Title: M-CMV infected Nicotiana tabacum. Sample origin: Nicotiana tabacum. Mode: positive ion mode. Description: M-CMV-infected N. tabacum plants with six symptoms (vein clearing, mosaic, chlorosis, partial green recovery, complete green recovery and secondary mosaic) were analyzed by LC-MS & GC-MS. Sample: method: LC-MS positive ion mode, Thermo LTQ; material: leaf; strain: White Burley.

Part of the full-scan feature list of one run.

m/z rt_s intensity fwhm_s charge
513.5 252 2.9e4 2 1
497.5 252 1.7e4 3 -
611.4 252 1.7e4 2 -
754.4 252 1.4e4 3 -
200.2 252 4.6e4 4 -
508.3 252 4.0e4 2 1
839.4 252 3.2e4 6 -
859.6 252 3.2e4 3 -
380.3 252 1.5e4 3 -
368.4 252 1.3e4 6 -
385.3 252 1.3e4 4 -
381.4 252 1.2e4 3 -
399.4 252 1.2e4 2 -
536.2 253 3.9e4 3 1
218.1 253 3.8e4 2 -
541.4 253 2.8e4 2 1
240.2 253 2.1e4 4 -
538.3 253 2.0e4 3 -
231.1 253 1.9e4 3 -
624.5 253 1.2e4 4 -
406.7 253 2.2e4 3 -
401.6 253 1.7e4 3 -
756.3 253 1.4e4 2 -
521.5 253 1.2e4 11 -
217.2 254 6.2e4 3 -
194.2 254 4.6e4 3 -
432.4 254 2.5e4 2 -
254.3 254 2.2e4 3 -
462.3 254 1.4e4 3 -
686.3 254 1.3e4 6 -
357.3 254 1.2e4 6 -
255.2 254 2.1e4 2 -
361.5 254 2.1e4 3 -
341.3 254 1.9e4 6 -
356.3 254 1.6e4 3 -
463.2 254 1.3e4 3 -
390.2 255 5.4e4 2 -
395.4 255 4.7e4 2 1
187.2 255 4.6e4 3 -
806.6 255 4.3e4 3 -
250.2 255 3.9e4 3 -
671.3 255 2.5e4 4 -
362.3 255 1.5e4 8 -
458.2 255 1.2e4 4 -
260.1 255 5.6e4 2 1
309.2 255 5.1e4 2 -
821.3 255 4.4e4 5 1
744.4 255 1.5e4 6 -
860.7 255 1.4e4 6 -
243.2 255 1.3e4 4 -
971.4 255 1.3e4 2 -
644.5 255 1.2e4 5 -
265.3 255 1.2e4 2 -
105.6 255 5.5e4 3 -
506.2 255 3.7e4 2 -
238.2 255 2.6e4 2 -
663.5 255 2.5e4 2 -
367.4 255 1.8e4 4 -
436.3 255 1.2e4 13 -
308.4 255 1.2e4 2 -
511.5 256 2.3e4 3 -
843.6 256 1.9e4 4 -
519.3 256 1.6e4 18 -
271.3 256 1.5e4 19 -
512.5 256 1.3e4 5 -
489.6 256 1.3e4 6 -
559.6 256 3.4e4 4 1
237.2 256 1.9e4 3 -
418.3 257 2.6e4 2 -
406.3 257 2.5e4 2 -
423.4 257 1.7e4 3 -
672.1 257 1.4e4 4 1
433.5 257 4.4e4 2 -
492.2 257 4.2e4 2 -
268.1 257 2.7e4 2 -
514.5 257 1.7e4 3 -
977.6 257 1.4e4 3 -
645.7 257 1.4e4 5 -
502.3 257 1.3e4 8 -
830.6 257 1.2e4 2 1
807.5 257 2.4e4 5 1
684.3 257 1.2e4 3 -
640.3 257 1.2e4 4 -
664.3 258 5.3e4 3 1
477.5 258 2.5e4 2 -
346.3 258 2.2e4 3 -
819.5 258 1.4e4 4 -
836.5 258 1.2e4 3 -
323.4 259 3.9e4 2 -
183.1 259 3.0e4 3 -
178.1 259 2.5e4 2 -
296.0 259 2.5e4 3 -
702.6 259 1.2e4 3 -
283.3 259 1.2e4 6 -
312.3 259 1.2e4 7 -
856.2 259 5.5e4 2 1
861.5 259 5.4e4 2 1
413.4 259 3.9e4 3 -
520.2 259 2.1e4 4 -
496.5 259 1.8e4 3 -
406.3 259 1.6e4 3 -
985.4 259 1.4e4 3 -
648.3 259 1.4e4 3 -
839.3 260 6.3e4 2 1
405.3 260 3.4e4 2 -
471.4 260 3.2e4 2 -
390.3 260 3.0e4 3 -
334.5 260 2.7e4 2 1
208.2 260 2.6e4 3 -
226.1 260 2.3e4 3 -
855.6 260 1.8e4 3 -
701.6 260 1.2e4 6 -
833.3 260 1.2e4 7 -
300.3 260 1.8e4 4 -
487.4 260 1.2e4 4 -
493.4 261 4.8e4 2 1
381.4 261 3.3e4 2 -
173.1 261 2.7e4 3 -
358.5 261 2.4e4 2 -
992.5 261 1.6e4 2 -
387.4 261 1.6e4 3 -
997.7 261 1.4e4 2 -
394.3 261 1.3e4 5 -
580.3 261 1.3e4 6 -
814.4 261 1.2e4 4 -
578.9 261 3.3e4 2 -
557.5 261 2.0e4 8 -
625.4 261 2.0e4 2 -
518.3 261 1.5e4 6 -
114.1 261 1.5e4 52 -
626.5 261 1.5e4 2 -
437.4 262 3.8e4 3 1
357.4 262 3.4e4 2 -
434.3 262 2.4e4 2 1
694.4 262 2.2e4 4 1
352.1 262 2.1e4 2 -
330.3 262 2.0e4 3 -
597.5 262 1.7e4 3 1
483.0 262 1.7e4 3 -
332.3 262 1.3e4 5 -
627.4 262 1.2e4 7 1
416.3 262 6.3e4 2 1
699.6 262 4.6e4 4 1
421.4 262 3.1e4 3 -
805.3 262 3.0e4 4 1
592.3 262 2.7e4 2 -
439.5 262 2.2e4 3 -
685.4 262 2.0e4 7 -
440.3 262 1.9e4 2 -
593.4 262 1.8e4 2 -
473.5 262 1.8e4 6 -
311.3 262 1.7e4 3 -
422.4 262 1.7e4 2 -
731.5 262 1.4e4 2 1
662.3 262 1.3e4 9 -
707.7 262 1.3e4 12 -
398.5 262 1.3e4 4 -
670.5 262 1.3e4 2 -
371.5 263 4.5e4 4 -
86.4 263 2.4e4 2 -
399.3 263 2.2e4 6 -
813.5 263 1.7e4 7 -
189.1 263 1.4e4 19 -
92.9 263 6.1e4 102 -
225.2 263 4.5e4 2 -
667.5 263 2.8e4 6 1
606.2 263 2.6e4 3 1
490.3 263 2.5e4 4 -
414.4 263 2.1e4 12 -
397.4 263 1.9e4 2 -
129.1 263 1.6e4 30 -
611.4 263 1.6e4 5 -
752.2 263 1.4e4 2 -
639.2 263 1.4e4 3 -
355.3 263 1.4e4 6 -
556.4 263 1.3e4 4 -
445.5 263 1.3e4 5 -
753.3 263 1.3e4 4 -
813.1 263 1.3e4 7 -
757.6 263 1.2e4 5 1
561.5 263 3.2e4 3 1
777.3 263 2.6e4 4 1
219.3 263 2.5e4 4 -
469.4 263 1.7e4 5 -
970.4 263 1.6e4 2 -
822.2 263 1.5e4 5 -
431.4 263 1.4e4 5 -
308.2 263 1.3e4 3 -
463.4 263 1.3e4 10 -
162.1 263 1.3e4 16 -
839.3 264 6.1e4 2 1
856.2 264 3.4e4 2 -
861.5 264 3.4e4 3 -
464.2 264 3.0e4 2 1
428.3 264 2.7e4 2 -
429.3 264 2.4e4 2 1
594.3 264 2.3e4 2 1
412.4 264 1.2e4 14 -
346.2 264 2.7e4 2 -
344.3 264 2.6e4 2 -
351.3 264 1.6e4 4 -
881.9 264 1.5e4 4 -
385.4 265 2.7e4 2 -
845.6 265 2.4e4 2 -
380.3 265 1.9e4 3 -
258.2 265 2.8e4 2 -
850.7 265 1.4e4 8 -
483.3 266 2.1e4 8 -
505.4 266 2.0e4 8 -
263.3 266 1.5e4 4 -
552.6 266 1.5e4 2 -
482.5 266 1.4e4 6 -
257.5 266 1.3e4 3 -
873.5 266 1.3e4 3 -
850.2 266 1.3e4 5 -
382.4 266 1.3e4 9 -
881.1 266 1.2e4 4 -
301.3 266 4.8e4 23 -
507.5 266 4.5e4 2 -
851.2 266 3.4e4 2 1
540.3 266 2.0e4 4 -
471.5 266 2.0e4 2 -
485.2 266 2.0e4 2 -
547.6 266 1.9e4 3 -
587.5 266 1.9e4 7 -
160.2 266 1.6e4 10 -
678.5 266 1.5e4 3 -
825.3 266 1.4e4 5 -
588.6 266 1.3e4 8 -
952.5 266 1.3e4 4 -
697.6 266 1.3e4 9 -
729.5 266 1.3e4 4 -
671.6 266 1.2e4 7 -
500.3 266 1.2e4 22 -
967.4 267 6.7e4 2 1
715.6 267 2.4e4 5 1
990.6 267 1.5e4 1 -
521.3 267 1.3e4 10 -
837.1 267 1.2e4 4 1
553.5 267 1.2e4 12 -
329.3 268 3.7e4 2 -
379.3 268 4.4e4 2 -
324.3 268 3.4e4 2 -
407.4 268 3.0e4 3 -
373.6 268 2.9e4 2 -
346.2 268 2.6e4 2 -
453.4 268 2.5e4 5 -
226.2 268 2.2e4 4 -
905.6 268 1.5e4 5 -
582.4 268 1.4e4 4 -
433.4 268 5.8e4 3 1
422.3 268 3.0e4 7 -
977.6 268 3.0e4 1 -
448.3 268 2.7e4 5 -
427.5 268 2.6e4 6 -
411.1 268 2.3e4 3 -
563.5 268 2.3e4 4 1
579.2 268 1.6e4 3 -
449.3 268 1.4e4 5 -
558.4 268 1.3e4 7 -
389.3 269 4.9e4 2 -
976.5 269 3.0e4 2 -
543.6 269 2.3e4 8 -
501.4 269 2.1e4 5 -
179.3 269 2.0e4 12 -
550.2 269 1.8e4 2 -
544.6 269 1.6e4 9 -
710.3 269 1.3e4 7 -
638.6 269 2.8e4 3 1
637.5 269 2.0e4 4 -
383.4 269 1.5e4 2 -
488.8 269 1.3e4 3 -
614.4 269 1.2e4 6 -
328.4 269 1.2e4 9 -
598.3 270 5.6e4 2 1
603.5 270 2.2e4 2 -
263.3 270 1.6e4 2 -
683.8 270 1.6e4 6 -
258.2 270 4.2e4 2 -
638.4 270 2.0e4 4 -
626.5 270 1.4e4 2 -
363.4 271 6.8e4 2 1
291.2 271 4.0e4 2 -
303.5 271 2.6e4 10 -
323.3 271 2.3e4 2 -
385.4 271 2.1e4 2 -
313.3 271 2.1e4 2 -
292.4 271 1.4e4 9 -
360.3 271 2.3e4 6 -
340.3 271 1.7e4 3 -
361.4 271 1.7e4 8 -
457.4 271 1.6e4 6 -
619.5 271 1.6e4 4 1
819.6 271 1.3e4 2 -
435.4 271 1.3e4 14 -
352.4 271 1.3e4 6 -
691.7 271 1.2e4 8 -
524.4 272 2.5e4 4 -
777.7 272 1.5e4 3 -
740.4 272 1.2e4 3 -
686.4 272 1.2e4 13 -
399.4 272 5.0e4 2 -
393.4 272 3.6e4 3 -
220.2 272 2.3e4 4 -
522.4 272 2.3e4 5 -
296.3 272 2.2e4 3 -
388.3 272 2.1e4 6 -
670.7 272 4.3e4 5 1
724.3 272 1.9e4 3 -
408.3 272 1.8e4 6 -
745.7 272 1.6e4 6 1
573.6 272 1.4e4 7 -
467.3 272 1.2e4 13 -
424.3 272 1.2e4 6 -
425.3 273 6.0e4 2 1
574.3 273 4.3e4 2 1
230.2 273 4.3e4 2 -
545.6 273 3.8e4 6 1
402.4 273 3.2e4 2 -
837.2 273 2.6e4 3 -
413.4 273 2.5e4 6 -
579.5 273 2.4e4 2 1
728.4 273 2.2e4 3 1
252.3 273 1.8e4 3 -
821.4 273 6.7e4 2 -
420.3 273 6.4e4 2 1
843.6 273 4.5e4 2 1
838.2 273 4.0e4 2 -
889.6 273 3.9e4 2 1
884.4 273 2.9e4 3 1
681.5 273 2.5e4 3 1
286.4 273 2.4e4 7 -
332.3 273 2.1e4 2 -
357.4 273 2.1e4 4 -
867.6 273 2.1e4 3 -
853.5 273 2.1e4 5 -
423.4 273 2.0e4 5 -
852.4 273 1.8e4 4 -
857.7 273 1.6e4 4 -
401.3 273 1.5e4 5 -
734.7 273 1.5e4 4 1
733.7 273 1.5e4 2 -
221.2 273 1.3e4 4 -
443.4 273 1.3e4 12 -
369.4 273 1.2e4 4 -
275.3 274 2.7e4 3 1
432.3 274 1.9e4 2 -
651.0 274 1.5e4 4 -
866.9 274 1.4e4 3 -
566.2 274 1.4e4 3 1
929.0 274 1.3e4 5 -
569.5 274 1.2e4 4 -
875.8 274 1.2e4 4 -
491.4 274 1.2e4 3 -
926.6 274 4.1e4 2 -
454.4 274 3.9e4 2 -
925.8 274 2.5e4 2 -
707.6 274 1.9e4 5 -
416.3 274 1.5e4 4 -
858.7 274 2.1e4 2 -
552.3 274 1.3e4 6 -
507.5 275 1.9e4 4 -
274.2 275 1.3e4 2 -
523.4 275 5.4e4 7 -
214.2 275 4.2e4 2 -
623.6 275 4.1e4 3 1
215.1 275 2.6e4 2 -
669.5 275 2.3e4 4 -
777.3 275 2.2e4 4 -
410.4 275 2.0e4 2 -
236.2 275 1.9e4 3 -
863.0 275 1.8e4 4 -
312.3 275 1.7e4 2 -
502.4 275 1.6e4 8 -
418.4 275 1.5e4 2 -
888.1 275 1.5e4 7 -
600.6 275 1.4e4 3 -
759.4 275 1.4e4 2 1
653.4 275 1.3e4 6 -
409.4 275 1.3e4 8 -
621.6 275 1.3e4 6 -
287.2 276 4.4e4 4 -
708.5 276 2.7e4 3 1
272.2 276 3.1e4 2 -
253.2 276 3.0e4 2 -
255.2 276 2.2e4 2 -
713.6 276 1.4e4 2 -
904.0 276 1.3e4 8 -
447.3 276 1.2e4 7 -
691.5 276 1.2e4 4 -
665.4 276 1.2e4 2 -
433.4 277 2.4e4 3 -
803.3 277 2.3e4 2 -
761.4 277 2.2e4 4 -
462.5 277 1.4e4 7 -
377.3 277 3.1e4 4 -
438.7 277 2.6e4 2 -
856.3 277 2.1e4 4 -
282.1 277 1.6e4 5 -
851.4 277 1.3e4 2 -
